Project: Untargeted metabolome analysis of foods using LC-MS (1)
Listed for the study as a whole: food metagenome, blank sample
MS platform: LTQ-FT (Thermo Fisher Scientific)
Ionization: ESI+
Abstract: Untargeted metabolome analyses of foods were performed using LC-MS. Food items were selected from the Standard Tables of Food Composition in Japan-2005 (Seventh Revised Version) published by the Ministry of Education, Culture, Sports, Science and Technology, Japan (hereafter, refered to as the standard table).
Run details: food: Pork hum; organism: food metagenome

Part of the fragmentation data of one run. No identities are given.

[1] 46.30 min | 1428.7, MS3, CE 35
| m/z | rel. int. |
|---|---|
| 1410.5 | 78 |
| 1392.6 | 24 |
| 1331.6 | 46 |
| 1300.7 | 95 |
| 1282.7 | 24 |
| 1234.7 | 34 |
| 1195.6 | 64 |
| 1178.9 | 31 |
| 1166.0 | 21 |
| 1039.7 | 40 |
| 908.4 | 36 |
| 880.9 | 19 |
| 846.6 | 100 |
| 809.6 | 35 |
| 700.3 | 17 |
| 625.6 | 17 |
| 595.5 | 17 |
| 583.4 | 17 |

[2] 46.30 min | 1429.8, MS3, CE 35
| m/z | rel. int. |
|---|---|
| 1412.8 | 22 |
| 1411.7 | 59 |
| 1410.8 | 80 |
| 1394.8 | 30 |
| 1393.9 | 32 |
| 1301.1 | 62 |
| 1265.6 | 33 |
| 1235.6 | 73 |
| 1234.8 | 39 |
| 1196.8 | 21 |
| 1195.9 | 100 |
| 1168.6 | 27 |
| 1039.6 | 38 |
| 909.8 | 30 |
| 847.4 | 41 |
| 809.5 | 34 |
| 613.5 | 21 |
| 583.3 | 63 |

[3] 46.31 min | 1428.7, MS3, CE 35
| m/z | rel. int. |
|---|---|
| 1410.8 | 73 |
| 1300.7 | 61 |
| 1282.6 | 19 |
| 1264.6 | 16 |
| 1234.6 | 36 |
| 1195.6 | 100 |
| 1160.8 | 7 |
| 1150.9 | 7 |
| 1096.7 | 12 |
| 1087.6 | 18 |
| 1039.6 | 15 |
| 911.2 | 13 |
| 908.7 | 40 |
| 870.7 | 16 |
| 846.6 | 49 |
| 809.7 | 9 |
| 763.6 | 7 |
| 583.3 | 37 |

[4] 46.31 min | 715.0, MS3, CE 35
| m/z | rel. int. |
|---|---|
| 708.1 | 10 |
| 706.2 | 77 |
| 698.6 | 9 |
| 671.5 | 27 |
| 666.7 | 54 |
| 641.8 | 57 |
| 620.4 | 22 |
| 602.3 | 15 |
| 583.5 | 75 |
| 535.4 | 100 |
| 521.8 | 29 |
| 487.7 | 30 |
| 470.9 | 27 |
| 468.1 | 9 |
| 455.1 | 20 |
| 439.3 | 9 |
| 390.4 | 16 |
| 234.2 | 35 |

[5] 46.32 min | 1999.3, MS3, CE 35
| m/z | rel. int. |
|---|---|
| 1995.9 | 16 |
| 1993.8 | 82 |
| 1993.2 | 9 |
| 1991.1 | 9 |
| 1990.2 | 40 |
| 1989.4 | 15 |
| 1986.2 | 100 |
| 1984.7 | 18 |
| 1981.3 | 16 |
| 1972.7 | 56 |
| 1969.1 | 17 |
| 1965.5 | 12 |
| 1954.3 | 12 |
| 1952.5 | 16 |
| 1932.2 | 11 |
| 1930.2 | 15 |
| 1920.1 | 18 |
| 1818.9 | 10 |

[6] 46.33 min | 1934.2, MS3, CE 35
| m/z | rel. int. |
|---|---|
| 1931.8 | 100 |
| 1930.2 | 6 |
| 1924.4 | 13 |
| 1916.5 | 26 |
| 1914.2 | 23 |
| 1907.4 | 3 |
| 1906.7 | 15 |
| 1902.9 | 7 |
| 1899.1 | 6 |
| 1889.0 | 4 |
| 1878.2 | 3 |
| 1875.8 | 5 |
| 1874.8 | 4 |
| 1869.9 | 4 |
| 1868.7 | 4 |
| 1855.5 | 7 |
| 1852.1 | 9 |
| 1813.0 | 6 |

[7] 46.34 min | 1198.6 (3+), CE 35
| m/z | rel. int. |
|---|---|
| 1997.8 | 7 |
| 1996.9 | 11 |
| 1989.4 | 9 |
| 1987.6 | 100 |
| 1985.3 | 6 |
| 1980.2 | 12 |
| 1969.2 | 15 |
| 1962.2 | 28 |
| 1961.0 | 11 |
| 1946.4 | 65 |
| 1941.6 | 65 |
| 1938.5 | 9 |
| 1936.1 | 45 |
| 1928.7 | 10 |
| 1916.3 | 6 |
| 1913.8 | 7 |
| 1885.9 | 6 |
| 1782.7 | 7 |

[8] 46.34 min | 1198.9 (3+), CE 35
| m/z | rel. int. |
|---|---|
| 1997.3 | 21 |
| 1994.4 | 84 |
| 1991.9 | 18 |
| 1990.0 | 86 |
| 1983.2 | 65 |
| 1982.0 | 26 |
| 1979.1 | 46 |
| 1976.7 | 42 |
| 1974.0 | 19 |
| 1970.8 | 27 |
| 1964.4 | 100 |
| 1955.6 | 24 |
| 1950.0 | 66 |
| 1948.9 | 19 |
| 1779.7 | 36 |
| 1772.7 | 19 |
| 1589.9 | 80 |
| 951.0 | 19 |

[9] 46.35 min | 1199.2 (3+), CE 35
| m/z | rel. int. |
|---|---|
| 1998.9 | 6 |
| 1994.4 | 12 |
| 1993.6 | 15 |
| 1991.1 | 15 |
| 1989.3 | 11 |
| 1981.5 | 5 |
| 1965.4 | 10 |
| 1962.9 | 10 |
| 1960.8 | 19 |
| 1932.7 | 6 |
| 1922.2 | 15 |
| 1920.7 | 5 |
| 1695.2 | 7 |
| 1590.2 | 100 |
| 1581.4 | 8 |
| 1580.7 | 5 |
| 1524.7 | 7 |
| 951.1 | 6 |

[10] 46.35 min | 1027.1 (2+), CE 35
| m/z | rel. int. |
|---|---|
| 1999.6 | 4 |
| 1990.6 | 8 |
| 1972.1 | 7 |
| 1967.1 | 6 |
| 1956.2 | 4 |
| 1955.0 | 5 |
| 1952.2 | 5 |
| 1939.5 | 9 |
| 1528.9 | 7 |
| 1527.7 | 8 |
| 1429.8 | 43 |
| 1428.7 | 100 |
| 912.1 | 8 |
| 715.6 | 6 |
| 715.0 | 19 |
| 625.4 | 20 |
| 607.3 | 17 |
| 508.3 | 7 |

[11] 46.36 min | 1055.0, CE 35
| m/z | rel. int. |
|---|---|
| 1037.9 | 56 |
| 1036.7 | 19 |
| 1032.4 | 30 |
| 1029.8 | 48 |
| 1019.5 | 26 |
| 1011.3 | 22 |
| 1009.2 | 100 |
| 1004.1 | 48 |
| 987.1 | 63 |
| 986.2 | 35 |
| 975.3 | 63 |
| 970.6 | 20 |
| 926.4 | 51 |
| 895.6 | 22 |
| 892.4 | 32 |
| 821.6 | 44 |
| 722.9 | 23 |
| 518.2 | 24 |

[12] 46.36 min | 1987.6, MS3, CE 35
| m/z | rel. int. |
|---|---|
| 1987.3 | 6 |
| 1983.4 | 43 |
| 1982.2 | 15 |
| 1981.5 | 72 |
| 1978.8 | 98 |
| 1976.9 | 13 |
| 1975.1 | 37 |
| 1970.7 | 100 |
| 1964.3 | 8 |
| 1957.9 | 11 |
| 1956.7 | 12 |
| 1954.8 | 8 |
| 1950.3 | 27 |
| 1929.0 | 22 |
| 1927.8 | 8 |
| 1912.5 | 12 |
| 1899.7 | 13 |
| 1888.7 | 7 |

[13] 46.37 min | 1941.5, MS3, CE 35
| m/z | rel. int. |
|---|---|
| 1935.2 | 9 |
| 1934.2 | 4 |
| 1933.6 | 33 |
| 1927.0 | 6 |
| 1925.7 | 19 |
| 1921.4 | 6 |
| 1913.3 | 4 |
| 1911.6 | 8 |
| 1904.4 | 12 |
| 1903.0 | 4 |
| 1894.0 | 14 |
| 1886.2 | 100 |
| 1866.6 | 9 |
| 1855.7 | 4 |
| 1849.5 | 14 |
| 1807.6 | 38 |
| 1797.2 | 4 |
| 1782.3 | 5 |

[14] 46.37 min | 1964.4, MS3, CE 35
| m/z | rel. int. |
|---|---|
| 1960.3 | 71 |
| 1955.6 | 30 |
| 1954.3 | 34 |
| 1944.9 | 12 |
| 1943.5 | 31 |
| 1942.6 | 30 |
| 1938.3 | 25 |
| 1937.4 | 59 |
| 1934.3 | 41 |
| 1933.0 | 100 |
| 1929.4 | 15 |
| 1916.9 | 17 |
| 1912.6 | 20 |
| 1910.4 | 14 |
| 1907.2 | 63 |
| 1899.7 | 60 |
| 1882.7 | 35 |
| 1881.3 | 55 |

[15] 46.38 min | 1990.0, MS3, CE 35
| m/z | rel. int. |
|---|---|
| 1987.7 | 7 |
| 1983.7 | 8 |
| 1982.4 | 14 |
| 1981.4 | 12 |
| 1979.8 | 8 |
| 1970.0 | 100 |
| 1962.6 | 7 |
| 1959.9 | 21 |
| 1957.4 | 13 |
| 1953.9 | 4 |
| 1944.2 | 5 |
| 1937.7 | 4 |
| 1936.6 | 6 |
| 1931.7 | 3 |
| 1917.9 | 6 |
| 1858.9 | 5 |

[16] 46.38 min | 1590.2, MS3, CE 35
| m/z | rel. int. |
|---|---|
| 1558.1 | 16 |
| 1374.9 | 42 |
| 1305.0 | 100 |
| 1254.0 | 56 |
| 1192.3 | 19 |
| 1045.3 | 13 |

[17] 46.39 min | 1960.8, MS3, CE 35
| m/z | rel. int. |
|---|---|
| 1958.6 | 19 |
| 1956.5 | 11 |
| 1952.0 | 31 |
| 1946.0 | 24 |
| 1939.9 | 15 |
| 1936.0 | 12 |
| 1934.3 | 80 |
| 1915.6 | 14 |
| 1910.8 | 12 |
| 1910.0 | 15 |
| 1904.8 | 100 |
| 1861.7 | 16 |
| 1855.1 | 13 |
| 1846.5 | 9 |
| 1841.3 | 23 |
| 1835.6 | 25 |
| 1805.6 | 8 |
| 1702.8 | 10 |

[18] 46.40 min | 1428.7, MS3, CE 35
| m/z | rel. int. |
|---|---|
| 1411.8 | 20 |
| 1410.8 | 100 |
| 1300.8 | 58 |
| 1282.7 | 18 |
| 1264.5 | 13 |
| 1234.7 | 44 |
| 1195.7 | 46 |
| 1178.7 | 12 |
| 1071.8 | 12 |
| 1039.7 | 49 |
| 1001.4 | 13 |
| 977.5 | 14 |
| 908.6 | 27 |
| 890.6 | 13 |
| 846.6 | 31 |
| 809.4 | 14 |
| 583.4 | 24 |
| 455.8 | 16 |

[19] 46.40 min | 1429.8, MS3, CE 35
| m/z | rel. int. |
|---|---|
| 1412.5 | 15 |
| 1411.7 | 100 |
| 1301.6 | 26 |
| 1283.8 | 15 |
| 1235.6 | 12 |
| 1234.6 | 12 |
| 1196.7 | 59 |
| 1087.8 | 11 |
| 1079.6 | 9 |
| 1040.7 | 14 |
| 909.4 | 9 |
| 908.6 | 7 |
| 847.4 | 30 |
| 846.6 | 12 |
| 828.5 | 8 |
| 810.6 | 9 |
| 682.3 | 10 |
| 583.4 | 11 |

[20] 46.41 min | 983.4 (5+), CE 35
| m/z | rel. int. |
|---|---|
| 1998.1 | 97 |
| 1991.4 | 36 |
| 1986.2 | 40 |
| 1274.0 | 32 |
| 1217.2 | 39 |
| 1171.6 | 85 |
| 1151.9 | 100 |
| 1119.1 | 79 |
| 1108.8 | 29 |
| 1094.6 | 29 |
| 1066.1 | 30 |
| 1043.9 | 84 |
| 1011.9 | 56 |
| 960.0 | 95 |
| 955.6 | 35 |
| 941.4 | 36 |
| 937.3 | 85 |
| 864.0 | 43 |

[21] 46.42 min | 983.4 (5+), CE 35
| m/z | rel. int. |
|---|---|
| 1999.4 | 34 |
| 1986.0 | 43 |
| 1984.9 | 36 |
| 1955.2 | 38 |
| 1923.5 | 38 |
| 1274.0 | 40 |
| 1254.9 | 39 |
| 1217.4 | 38 |
| 1171.7 | 57 |
| 1151.9 | 72 |
| 1119.1 | 83 |
| 1066.2 | 31 |
| 1043.9 | 86 |
| 960.1 | 100 |
| 955.7 | 34 |
| 941.5 | 69 |
| 937.3 | 29 |
| 864.3 | 45 |

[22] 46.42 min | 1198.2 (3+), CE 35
| m/z | rel. int. |
|---|---|
| 1998.0 | 29 |
| 1995.9 | 50 |
| 1993.6 | 23 |
| 1990.0 | 17 |
| 1989.0 | 68 |
| 1979.3 | 18 |
| 1978.0 | 53 |
| 1976.0 | 37 |
| 1959.9 | 17 |
| 1958.1 | 73 |
| 1954.7 | 26 |
| 1952.5 | 100 |
| 1938.9 | 43 |
| 1933.1 | 13 |
| 1931.2 | 14 |
| 1913.3 | 42 |
| 1901.6 | 17 |
| 1589.9 | 97 |

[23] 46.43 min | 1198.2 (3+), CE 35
| m/z | rel. int. |
|---|---|
| 1998.0 | 44 |
| 1993.3 | 67 |
| 1992.4 | 25 |
| 1988.9 | 47 |
| 1987.7 | 34 |
| 1986.3 | 100 |
| 1974.0 | 37 |
| 1969.0 | 50 |
| 1966.0 | 62 |
| 1961.4 | 74 |
| 1960.1 | 21 |
| 1950.0 | 32 |
| 1941.1 | 58 |
| 1937.8 | 28 |
| 1928.4 | 26 |
| 1918.5 | 22 |
| 1915.1 | 18 |
| 1910.1 | 23 |

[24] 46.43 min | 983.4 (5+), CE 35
| m/z | rel. int. |
|---|---|
| 1998.6 | 20 |
| 1997.2 | 100 |
| 1994.1 | 21 |
| 1989.2 | 24 |
| 1988.2 | 19 |
| 1983.4 | 21 |
| 1981.8 | 82 |
| 1978.1 | 16 |
| 1969.5 | 19 |
| 1961.8 | 10 |
| 1960.1 | 63 |
| 1957.3 | 35 |
| 1947.3 | 53 |
| 1940.6 | 46 |
| 1928.6 | 10 |
| 1898.4 | 20 |
| 1711.7 | 10 |
| 967.5 | 10 |

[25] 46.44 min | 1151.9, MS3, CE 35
| m/z | rel. int. |
|---|---|
| 1137.2 | 70 |
| 1134.5 | 32 |
| 1125.9 | 43 |
| 1114.0 | 74 |
| 1108.8 | 74 |
| 1086.5 | 88 |
| 1085.7 | 30 |
| 1066.9 | 43 |
| 1060.2 | 54 |
| 1052.8 | 100 |
| 1046.2 | 29 |
| 1036.6 | 49 |
| 1003.6 | 61 |
| 984.5 | 59 |
| 921.7 | 36 |
| 891.2 | 28 |
| 736.0 | 51 |
| 327.1 | 43 |

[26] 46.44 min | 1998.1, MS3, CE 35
| m/z | rel. int. |
|---|---|
| 1992.4 | 5 |
| 1991.4 | 5 |
| 1988.6 | 6 |
| 1987.7 | 3 |
| 1986.7 | 100 |
| 1983.4 | 4 |
| 1980.3 | 6 |
| 1975.7 | 6 |
| 1966.9 | 8 |
| 1957.3 | 4 |
| 1951.9 | 6 |
| 1947.2 | 6 |
| 1925.7 | 3 |
| 1912.5 | 6 |
| 1902.6 | 6 |

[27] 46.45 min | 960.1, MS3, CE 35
| m/z | rel. int. |
|---|---|
| 948.9 | 10 |
| 938.5 | 7 |
| 937.4 | 100 |
| 934.1 | 11 |
| 917.9 | 7 |
| 914.6 | 9 |
| 895.5 | 6 |
| 865.7 | 19 |
| 831.8 | 25 |
| 781.7 | 15 |
| 625.3 | 11 |
| 575.5 | 5 |
| 367.4 | 9 |

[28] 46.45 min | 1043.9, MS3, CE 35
| m/z | rel. int. |
|---|---|
| 1012.4 | 18 |
| 1011.5 | 47 |
| 976.7 | 29 |
| 974.5 | 23 |
| 966.6 | 12 |
| 932.3 | 20 |
| 848.7 | 84 |
| 839.9 | 22 |
| 735.0 | 5 |
| 719.6 | 100 |
| 682.1 | 23 |
| 644.6 | 5 |
| 643.7 | 5 |
| 632.8 | 16 |
| 523.1 | 12 |
| 443.3 | 12 |

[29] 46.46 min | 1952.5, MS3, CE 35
| m/z | rel. int. |
|---|---|
| 1950.3 | 7 |
| 1949.3 | 7 |
| 1945.7 | 18 |
| 1942.6 | 11 |
| 1939.2 | 25 |
| 1932.5 | 16 |
| 1931.2 | 96 |
| 1925.5 | 55 |
| 1923.4 | 30 |
| 1916.7 | 23 |
| 1903.7 | 8 |
| 1897.6 | 18 |
| 1896.3 | 9 |
| 1886.8 | 13 |
| 1879.6 | 100 |
| 1867.8 | 15 |
| 1855.4 | 8 |
| 1754.8 | 8 |

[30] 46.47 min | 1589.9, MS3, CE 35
| m/z | rel. int. |
|---|---|
| 1571.9 | 72 |
| 1518.6 | 28 |
| 1486.9 | 43 |
| 1342.7 | 93 |
| 1179.1 | 17 |
| 1139.6 | 100 |
| 706.6 | 16 |
| 479.6 | 32 |

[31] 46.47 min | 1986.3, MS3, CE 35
| m/z | rel. int. |
|---|---|
| 1978.7 | 13 |
| 1973.9 | 12 |
| 1970.3 | 9 |
| 1965.4 | 37 |
| 1964.0 | 19 |
| 1960.1 | 55 |
| 1958.5 | 8 |
| 1934.1 | 100 |
| 1924.8 | 9 |
| 1917.5 | 10 |
| 1914.8 | 11 |
| 1914.1 | 14 |
| 1912.1 | 20 |
| 1903.2 | 18 |
| 1890.5 | 13 |
| 1882.3 | 26 |
| 1828.3 | 7 |
| 1741.8 | 11 |

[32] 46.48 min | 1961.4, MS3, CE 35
| m/z | rel. int. |
|---|---|
| 1958.2 | 21 |
| 1956.4 | 13 |
| 1952.6 | 92 |
| 1950.1 | 42 |
| 1949.2 | 13 |
| 1936.4 | 16 |
| 1932.4 | 19 |
| 1931.0 | 48 |
| 1928.2 | 21 |
| 1926.2 | 18 |
| 1925.2 | 99 |
| 1923.4 | 100 |
| 1888.3 | 47 |
| 1885.2 | 39 |
| 1883.0 | 14 |
| 1867.0 | 22 |
| 1791.9 | 21 |
| 1735.9 | 13 |

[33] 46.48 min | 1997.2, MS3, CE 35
| m/z | rel. int. |
|---|---|
| 1997.6 | 25 |
| 1992.3 | 27 |
| 1990.3 | 46 |
| 1986.6 | 24 |
| 1985.3 | 13 |
| 1981.1 | 14 |
| 1978.4 | 41 |
| 1970.8 | 99 |
| 1969.4 | 17 |
| 1967.8 | 19 |
| 1962.4 | 17 |
| 1958.7 | 13 |
| 1953.0 | 100 |
| 1946.0 | 31 |
| 1934.7 | 19 |
| 1933.7 | 20 |
| 1913.1 | 13 |
| 1796.3 | 21 |

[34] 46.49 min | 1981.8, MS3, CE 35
| m/z | rel. int. |
|---|---|
| 1978.5 | 12 |
| 1976.7 | 58 |
| 1974.5 | 12 |
| 1972.0 | 15 |
| 1970.3 | 13 |
| 1967.0 | 14 |
| 1963.2 | 100 |
| 1958.2 | 30 |
| 1956.5 | 25 |
| 1952.8 | 75 |
| 1951.4 | 18 |
| 1948.7 | 17 |
| 1924.3 | 9 |
| 1902.6 | 26 |
| 1860.3 | 11 |
| 1853.1 | 9 |
| 1851.2 | 30 |
| 1843.9 | 12 |

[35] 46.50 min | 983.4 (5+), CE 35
| m/z | rel. int. |
|---|---|
| 2000.0 | 84 |
| 1999.1 | 51 |
| 1988.1 | 55 |
| 1983.1 | 42 |
| 1979.4 | 62 |
| 1967.3 | 31 |
| 1947.8 | 45 |
| 1254.8 | 39 |
| 1217.1 | 31 |
| 1171.5 | 32 |
| 1151.8 | 69 |
| 1119.2 | 70 |
| 1043.7 | 65 |
| 960.1 | 100 |
| 955.5 | 50 |
| 941.5 | 46 |
| 937.4 | 62 |
| 864.2 | 50 |

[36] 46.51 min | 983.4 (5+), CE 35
| m/z | rel. int. |
|---|---|
| 1992.1 | 45 |
| 1954.5 | 30 |
| 1273.9 | 29 |
| 1255.1 | 43 |
| 1217.2 | 32 |
| 1171.7 | 65 |
| 1151.9 | 100 |
| 1119.1 | 95 |
| 1108.8 | 31 |
| 1066.2 | 33 |
| 1043.8 | 71 |
| 1011.8 | 36 |
| 1004.8 | 36 |
| 960.1 | 97 |
| 955.7 | 28 |
| 941.4 | 77 |
| 937.5 | 55 |
| 864.3 | 39 |

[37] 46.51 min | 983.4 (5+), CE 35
| m/z | rel. int. |
|---|---|
| 1996.3 | 100 |
| 1991.6 | 24 |
| 1990.2 | 47 |
| 1926.5 | 24 |
| 1925.8 | 27 |
| 1254.9 | 26 |
| 1217.4 | 33 |
| 1171.8 | 44 |
| 1151.9 | 71 |
| 1119.2 | 85 |
| 1043.9 | 52 |
| 1011.9 | 31 |
| 1004.9 | 28 |
| 960.2 | 60 |
| 955.9 | 41 |
| 941.4 | 41 |
| 937.8 | 25 |
| 864.2 | 47 |

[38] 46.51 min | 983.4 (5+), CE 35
| m/z | rel. int. |
|---|---|
| 1999.7 | 32 |
| 1994.7 | 27 |
| 1991.6 | 100 |
| 1988.4 | 15 |
| 1987.6 | 12 |
| 1983.3 | 13 |
| 1982.3 | 16 |
| 1976.8 | 12 |
| 1968.7 | 25 |
| 1965.6 | 28 |
| 1964.8 | 58 |
| 1959.8 | 9 |
| 1958.3 | 28 |
| 1949.5 | 9 |
| 1935.2 | 14 |
| 1911.7 | 22 |
| 1897.0 | 15 |
| 1895.2 | 8 |

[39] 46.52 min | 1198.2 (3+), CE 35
| m/z | rel. int. |
|---|---|
| 1999.8 | 17 |
| 1997.7 | 55 |
| 1994.5 | 26 |
| 1991.9 | 15 |
| 1973.8 | 82 |
| 1969.8 | 12 |
| 1966.1 | 17 |
| 1962.6 | 36 |
| 1961.4 | 23 |
| 1952.6 | 49 |
| 1944.7 | 19 |
| 1939.5 | 15 |
| 1928.5 | 13 |
| 1922.5 | 80 |
| 1907.1 | 16 |
| 1894.0 | 25 |
| 1589.8 | 100 |
| 1007.0 | 11 |

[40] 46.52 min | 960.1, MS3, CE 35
| m/z | rel. int. |
|---|---|
| 949.8 | 24 |
| 941.3 | 50 |
| 939.0 | 16 |
| 937.5 | 36 |
| 863.9 | 100 |
| 781.7 | 16 |
| 668.7 | 7 |
| 661.5 | 6 |
| 624.3 | 5 |

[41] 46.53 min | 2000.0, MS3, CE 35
| m/z | rel. int. |
|---|---|
| 1999.6 | 17 |
| 1997.5 | 100 |
| 1996.3 | 18 |
| 1991.4 | 69 |
| 1986.8 | 36 |
| 1982.8 | 64 |
| 1982.0 | 11 |
| 1979.7 | 12 |
| 1969.2 | 11 |
| 1967.2 | 44 |
| 1963.0 | 23 |
| 1949.0 | 14 |
| 1946.2 | 36 |
| 1944.9 | 61 |
| 1911.5 | 13 |
| 1903.6 | 23 |
| 1862.5 | 18 |
| 1809.2 | 13 |

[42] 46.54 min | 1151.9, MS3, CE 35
| m/z | rel. int. |
|---|---|
| 1134.5 | 49 |
| 1115.5 | 30 |
| 1067.2 | 19 |
| 1063.5 | 22 |
| 1052.8 | 100 |
| 1049.1 | 20 |
| 1034.7 | 22 |
| 1009.4 | 22 |
| 974.0 | 35 |
| 968.6 | 20 |
| 966.3 | 22 |
| 898.9 | 22 |
| 888.2 | 25 |
| 787.6 | 18 |
| 783.3 | 18 |
| 652.4 | 17 |
| 618.6 | 18 |
| 559.7 | 31 |

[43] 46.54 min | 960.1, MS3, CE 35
| m/z | rel. int. |
|---|---|
| 937.5 | 20 |
| 916.0 | 10 |
| 915.0 | 100 |
| 885.8 | 10 |
| 874.1 | 30 |
| 864.4 | 54 |
| 787.8 | 10 |
| 781.4 | 24 |
| 730.8 | 5 |
| 654.7 | 10 |
| 625.5 | 15 |
| 574.5 | 23 |
| 412.5 | 10 |

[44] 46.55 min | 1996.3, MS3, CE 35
| m/z | rel. int. |
|---|---|
| 1994.6 | 65 |
| 1991.8 | 26 |
| 1989.3 | 100 |
| 1981.5 | 21 |
| 1977.2 | 32 |
| 1975.0 | 27 |
| 1974.4 | 35 |
| 1972.3 | 12 |
| 1967.1 | 58 |
| 1963.6 | 23 |
| 1955.1 | 47 |
| 1931.6 | 13 |
| 1919.7 | 11 |
| 1914.3 | 14 |
| 1906.2 | 35 |
| 1895.8 | 15 |
| 1886.6 | 31 |
| 1880.0 | 11 |

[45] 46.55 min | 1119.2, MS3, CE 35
| m/z | rel. int. |
|---|---|
| 1066.4 | 25 |
| 1065.7 | 75 |
| 1058.4 | 57 |
| 1043.9 | 100 |
| 1039.6 | 18 |
| 1020.8 | 37 |
| 1010.8 | 50 |
| 988.5 | 44 |
| 936.3 | 75 |
| 860.4 | 65 |
| 756.4 | 25 |
| 730.7 | 10 |
| 711.4 | 78 |
| 683.7 | 25 |
| 654.3 | 95 |
| 626.4 | 15 |
| 625.5 | 26 |
| 497.0 | 11 |

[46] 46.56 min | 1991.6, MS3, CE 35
| m/z | rel. int. |
|---|---|
| 1987.6 | 61 |
| 1984.4 | 6 |
| 1983.5 | 100 |
| 1979.3 | 10 |
| 1973.7 | 4 |
| 1970.6 | 7 |
| 1962.6 | 5 |
| 1959.4 | 47 |
| 1957.7 | 5 |
| 1950.7 | 4 |
| 1942.2 | 27 |
| 1929.4 | 9 |
| 1911.9 | 5 |
| 1909.7 | 4 |
| 1904.7 | 4 |
| 1893.6 | 44 |
| 1884.1 | 9 |
| 1864.9 | 15 |

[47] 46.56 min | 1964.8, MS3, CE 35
| m/z | rel. int. |
|---|---|
| 1959.8 | 100 |
| 1957.2 | 11 |
| 1955.0 | 3 |
| 1953.1 | 4 |
| 1946.9 | 4 |
| 1944.9 | 3 |
| 1940.9 | 4 |
| 1938.5 | 12 |
| 1933.0 | 63 |
| 1929.9 | 16 |
| 1926.4 | 6 |
| 1925.3 | 6 |
| 1922.4 | 4 |
| 1906.6 | 8 |
| 1900.6 | 3 |
| 1886.0 | 17 |
| 1872.6 | 13 |

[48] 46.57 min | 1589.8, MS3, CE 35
| m/z | rel. int. |
|---|---|
| 1495.7 | 58 |
| 1254.1 | 37 |
| 965.0 | 100 |
| 874.7 | 39 |

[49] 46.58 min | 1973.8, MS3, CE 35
| m/z | rel. int. |
|---|---|
| 1969.3 | 28 |
| 1959.4 | 8 |
| 1958.7 | 9 |
| 1954.3 | 16 |
| 1949.2 | 6 |
| 1948.2 | 6 |
| 1940.1 | 10 |
| 1934.3 | 33 |
| 1932.6 | 100 |
| 1927.3 | 7 |
| 1913.2 | 9 |
| 1908.8 | 42 |
| 1907.7 | 16 |
| 1903.7 | 17 |
| 1899.8 | 10 |
| 1881.8 | 7 |
| 1873.5 | 7 |
| 1857.3 | 6 |

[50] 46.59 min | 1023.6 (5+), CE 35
| m/z | rel. int. |
|---|---|
| 1994.3 | 41 |
| 1990.2 | 33 |
| 1986.9 | 54 |
| 1976.5 | 33 |
| 1894.6 | 100 |
| 1321.6 | 45 |
| 1221.7 | 89 |
| 1218.6 | 43 |
| 1169.1 | 77 |
| 1132.8 | 36 |
| 1094.0 | 82 |
| 1078.6 | 33 |
| 1054.9 | 62 |
| 1005.9 | 43 |
| 1000.2 | 86 |
| 991.4 | 63 |
| 977.4 | 40 |
| 914.3 | 42 |

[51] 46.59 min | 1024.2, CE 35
| m/z | rel. int. |
|---|---|
| 1007.4 | 6 |
| 1006.5 | 9 |
| 1005.9 | 62 |
| 1003.4 | 6 |
| 1001.1 | 12 |
| 1000.3 | 100 |
| 991.6 | 76 |
| 977.6 | 42 |
| 963.3 | 25 |
| 956.0 | 9 |
| 935.6 | 7 |
| 921.5 | 5 |
| 914.4 | 50 |
| 898.7 | 6 |
| 809.4 | 7 |
| 742.4 | 14 |
| 730.9 | 9 |
| 633.0 | 9 |

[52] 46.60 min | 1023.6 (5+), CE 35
| m/z | rel. int. |
|---|---|
| 1999.4 | 57 |
| 1988.2 | 100 |
| 1985.8 | 38 |
| 1982.9 | 43 |
| 1981.9 | 27 |
| 1980.6 | 33 |
| 1979.0 | 27 |
| 1977.7 | 55 |
| 1973.1 | 94 |
| 1968.7 | 42 |
| 1953.9 | 29 |
| 1925.9 | 34 |
| 1910.3 | 43 |
| 1886.8 | 45 |
| 1168.9 | 26 |
| 1093.7 | 27 |
| 1004.3 | 29 |
| 1000.1 | 32 |

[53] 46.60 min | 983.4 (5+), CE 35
| m/z | rel. int. |
|---|---|
| 1976.0 | 50 |
| 1973.7 | 30 |
| 1964.6 | 30 |
| 1948.8 | 82 |
| 1939.7 | 25 |
| 1931.0 | 32 |
| 1913.3 | 60 |
| 1879.4 | 26 |
| 1217.1 | 22 |
| 1171.7 | 47 |
| 1151.9 | 41 |
| 1119.0 | 100 |
| 1043.7 | 45 |
| 960.2 | 51 |
| 955.8 | 40 |
| 941.4 | 65 |
| 937.5 | 26 |
| 864.3 | 22 |

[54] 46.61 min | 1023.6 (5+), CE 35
| m/z | rel. int. |
|---|---|
| 1999.6 | 8 |
| 1998.3 | 16 |
| 1989.7 | 100 |
| 1987.3 | 42 |
| 1977.7 | 8 |
| 1971.0 | 9 |
| 1960.8 | 69 |
| 1958.2 | 21 |
| 1955.2 | 27 |
| 1953.8 | 7 |
| 1948.3 | 25 |
| 1939.1 | 34 |
| 1937.2 | 9 |
| 1905.5 | 17 |
| 1899.7 | 77 |
| 1883.1 | 15 |
| 1878.4 | 13 |
| 1081.3 | 7 |

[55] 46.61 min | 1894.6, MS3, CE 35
| m/z | rel. int. |
|---|---|
| 1892.9 | 16 |
| 1891.9 | 24 |
| 1891.3 | 30 |
| 1888.4 | 11 |
| 1879.0 | 23 |
| 1877.3 | 14 |
| 1865.0 | 100 |
| 1857.8 | 65 |
| 1838.2 | 42 |
| 1833.8 | 57 |
| 1830.5 | 77 |
| 1824.2 | 23 |
| 1809.6 | 85 |
| 1800.2 | 12 |
| 1797.0 | 12 |
| 1756.5 | 30 |
| 1732.4 | 24 |
| 1233.0 | 24 |

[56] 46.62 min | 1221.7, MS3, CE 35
| m/z | rel. int. |
|---|---|
| 1203.0 | 92 |
| 1189.5 | 46 |
| 1174.5 | 51 |
| 1170.8 | 100 |
| 1169.7 | 26 |
| 1151.9 | 21 |
| 1149.2 | 24 |
| 1097.7 | 17 |
| 1070.2 | 62 |
| 921.7 | 36 |
| 694.7 | 10 |
| 683.7 | 22 |

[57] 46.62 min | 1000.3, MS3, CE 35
| m/z | rel. int. |
|---|---|
| 978.9 | 24 |
| 978.1 | 74 |
| 876.2 | 100 |
| 864.8 | 65 |
| 730.6 | 34 |
| 672.5 | 48 |

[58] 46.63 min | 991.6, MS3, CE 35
| m/z | rel. int. |
|---|---|
| 975.9 | 36 |
| 965.4 | 61 |
| 964.1 | 100 |
| 958.9 | 76 |
| 952.7 | 36 |
| 949.4 | 51 |
| 937.2 | 34 |
| 935.1 | 84 |
| 920.8 | 76 |
| 918.5 | 15 |
| 848.8 | 21 |
| 835.1 | 36 |
| 794.2 | 7 |
| 786.5 | 65 |
| 715.3 | 16 |
| 710.6 | 98 |
| 424.4 | 96 |

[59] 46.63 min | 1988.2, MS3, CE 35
| m/z | rel. int. |
|---|---|
| 1986.4 | 64 |
| 1985.0 | 40 |
| 1984.1 | 27 |
| 1966.7 | 27 |
| 1953.6 | 92 |
| 1950.2 | 35 |
| 1949.0 | 48 |
| 1948.4 | 100 |
| 1945.9 | 25 |
| 1944.9 | 52 |
| 1944.0 | 46 |
| 1935.8 | 64 |
| 1928.3 | 28 |
| 1912.8 | 30 |
| 1910.5 | 37 |
| 1900.2 | 30 |
| 1885.2 | 74 |
| 1857.4 | 64 |

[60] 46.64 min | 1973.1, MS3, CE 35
| m/z | rel. int. |
|---|---|
| 1967.4 | 14 |
| 1962.7 | 100 |
| 1961.8 | 5 |
| 1957.5 | 14 |
| 1937.2 | 21 |
| 1924.9 | 10 |
| 1924.0 | 4 |
| 1905.4 | 25 |
| 1903.8 | 10 |

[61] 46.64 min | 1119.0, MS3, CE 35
| m/z | rel. int. |
|---|---|
| 615.9 | 100 |

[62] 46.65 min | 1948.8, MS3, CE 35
| m/z | rel. int. |
|---|---|
| 1949.2 | 8 |
| 1947.0 | 6 |
| 1944.3 | 5 |
| 1943.7 | 6 |
| 1940.6 | 11 |
| 1937.4 | 4 |
| 1920.6 | 14 |
| 1907.8 | 100 |
| 1904.6 | 6 |
| 1902.2 | 33 |
| 1887.9 | 5 |
| 1883.1 | 3 |
| 1881.4 | 4 |
| 1797.1 | 5 |

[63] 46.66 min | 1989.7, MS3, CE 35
| m/z | rel. int. |
|---|---|
| 1989.8 | 6 |
| 1986.9 | 36 |
| 1984.8 | 37 |
| 1979.6 | 14 |
| 1974.5 | 100 |
| 1968.7 | 16 |
| 1965.5 | 8 |
| 1953.7 | 7 |
| 1949.7 | 8 |
| 1942.7 | 5 |
| 1938.4 | 5 |
| 1930.8 | 7 |
| 1915.2 | 6 |
| 1913.9 | 9 |
| 1899.3 | 25 |
| 1841.5 | 5 |
| 1825.7 | 23 |
| 1808.8 | 4 |

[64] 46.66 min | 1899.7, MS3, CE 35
| m/z | rel. int. |
|---|---|
| 1891.1 | 4 |
| 1887.5 | 16 |
| 1886.5 | 8 |
| 1874.2 | 100 |
| 1869.1 | 25 |
| 1861.9 | 8 |
| 1860.5 | 4 |
| 1857.0 | 8 |
| 1853.5 | 4 |
| 1845.8 | 10 |
| 1837.9 | 5 |
| 1833.3 | 26 |
| 1831.4 | 15 |
| 1825.7 | 7 |
| 1821.6 | 7 |
| 1817.0 | 11 |
| 1728.9 | 10 |
| 1690.6 | 6 |

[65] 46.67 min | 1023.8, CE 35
| m/z | rel. int. |
|---|---|
| 1005.6 | 68 |
| 1004.1 | 72 |
| 999.7 | 14 |
| 991.4 | 100 |
| 976.0 | 18 |
| 954.6 | 52 |
| 941.1 | 27 |
| 914.0 | 38 |
| 875.5 | 17 |
| 849.9 | 42 |
| 845.9 | 26 |
| 818.9 | 33 |
| 804.7 | 37 |
| 768.4 | 12 |
| 652.6 | 15 |
| 633.1 | 28 |
| 615.9 | 13 |
| 511.9 | 14 |

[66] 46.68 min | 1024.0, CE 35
| m/z | rel. int. |
|---|---|
| 1005.7 | 46 |
| 1004.6 | 36 |
| 1003.1 | 14 |
| 1000.3 | 100 |
| 991.6 | 65 |
| 977.4 | 62 |
| 970.6 | 10 |
| 967.7 | 8 |
| 963.3 | 9 |
| 954.0 | 7 |
| 930.7 | 8 |
| 918.9 | 6 |
| 914.2 | 60 |
| 898.7 | 15 |
| 864.7 | 7 |
| 850.1 | 7 |
| 731.2 | 8 |
| 547.7 | 9 |

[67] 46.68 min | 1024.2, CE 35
| m/z | rel. int. |
|---|---|
| 1005.9 | 26 |
| 1004.9 | 18 |
| 1001.0 | 4 |
| 1000.2 | 100 |
| 996.6 | 6 |
| 991.6 | 54 |
| 977.6 | 35 |
| 963.4 | 25 |
| 954.5 | 4 |
| 944.4 | 6 |
| 930.9 | 5 |
| 914.3 | 16 |
| 899.9 | 7 |
| 898.7 | 13 |
| 887.8 | 5 |
| 882.1 | 7 |
| 742.4 | 11 |
| 576.2 | 4 |

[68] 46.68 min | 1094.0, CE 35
| m/z | rel. int. |
|---|---|
| 1080.1 | 45 |
| 1078.3 | 44 |
| 1071.4 | 77 |
| 1048.7 | 85 |
| 1045.9 | 53 |
| 1032.5 | 59 |
| 1007.1 | 36 |
| 995.9 | 63 |
| 977.9 | 100 |
| 951.7 | 74 |
| 932.6 | 43 |
| 855.8 | 29 |
| 851.8 | 34 |
| 848.7 | 47 |
| 847.6 | 29 |
| 837.3 | 30 |
| 832.3 | 33 |
| 650.0 | 34 |

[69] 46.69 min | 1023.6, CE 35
| m/z | rel. int. |
|---|---|
| 1023.4 | 13 |
| 1005.7 | 100 |
| 995.5 | 18 |
| 908.4 | 18 |
| 829.8 | 16 |
| 822.2 | 8 |
| 759.8 | 4 |
| 548.5 | 5 |
| 455.0 | 24 |

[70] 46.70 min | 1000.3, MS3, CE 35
| m/z | rel. int. |
|---|---|
| 978.2 | 8 |
| 963.4 | 78 |
| 904.7 | 62 |
| 887.9 | 79 |
| 738.1 | 15 |
| 736.8 | 29 |
| 666.7 | 41 |
| 542.1 | 7 |
| 506.6 | 27 |
| 379.7 | 100 |

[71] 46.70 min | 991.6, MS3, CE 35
| m/z | rel. int. |
|---|---|
| 732.9 | 52 |
| 593.1 | 100 |
| 443.5 | 63 |

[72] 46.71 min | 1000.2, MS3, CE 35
| m/z | rel. int. |
|---|---|
| 817.6 | 100 |
| 773.8 | 49 |
| 737.0 | 81 |

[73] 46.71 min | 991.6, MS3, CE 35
| m/z | rel. int. |
|---|---|
| 963.0 | 25 |
| 958.5 | 10 |
| 942.3 | 56 |
| 930.7 | 35 |
| 813.8 | 10 |
| 812.5 | 34 |
| 810.8 | 7 |
| 809.3 | 57 |
| 771.3 | 100 |
| 760.2 | 10 |
| 499.2 | 10 |

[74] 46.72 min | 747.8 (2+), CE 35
| m/z | rel. int. |
|---|---|
| 1379.3 | 100 |
| 1051.2 | 18 |
| 1015.8 | 17 |
| 989.2 | 19 |
| 959.2 | 27 |
| 897.4 | 45 |
| 739.0 | 55 |
| 700.9 | 64 |
| 672.4 | 38 |
| 667.6 | 29 |
| 661.4 | 25 |
| 647.6 | 19 |
| 635.8 | 29 |
| 621.5 | 20 |
| 589.2 | 26 |
| 506.5 | 28 |
| 380.4 | 18 |
| 296.1 | 20 |
